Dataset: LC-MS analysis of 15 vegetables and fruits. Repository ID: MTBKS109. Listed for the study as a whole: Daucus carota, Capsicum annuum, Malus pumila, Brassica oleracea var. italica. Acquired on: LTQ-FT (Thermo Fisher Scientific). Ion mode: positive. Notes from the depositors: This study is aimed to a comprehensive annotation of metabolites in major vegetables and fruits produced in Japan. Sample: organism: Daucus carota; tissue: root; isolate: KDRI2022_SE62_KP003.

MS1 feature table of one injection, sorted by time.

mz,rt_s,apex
390.302,4877,9.7e3
546.321,4885,4.2e4
354.321,4885,4.0e3
359.261,4890,3.1e4
381.243,4890,2.5e4
377.290,4890,7.5e3
398.221,4895,6.0e3
207.159,4895,5.4e3
399.251,4895,5.3e3
355.230,4899,1.0e4
311.221,4899,8.8e3
438.269,4899,3.5e3
759.242,4904,2.1e4
299.240,4904,4.5e3
681.405,4909,2.1e4
194.140,4909,6.9e3
281.247,4909,6.3e3
283.262,4909,5.9e3
622.378,4913,5.0e4
425.290,4918,3.0e4
287.633,4918,1.6e4
520.007,4918,8.2e3
806.968,4923,3.0e4
520.231,4923,2.9e4
521.280,4923,2.8e4
547.301,4923,2.7e4
184.073,4923,2.7e4
1059.151,4923,2.7e4
520.138,4923,2.4e4
520.517,4923,2.3e4
798.978,4923,2.2e4
967.416,4923,1.5e4
520.060,4923,1.4e4
519.981,4923,1.1e4
520.648,4923,9.2e3
1040.093,4923,6.7e3
542.322,4927,6.2e4
832.622,4927,4.4e4
539.314,4927,3.6e4
747.086,4927,3.4e4
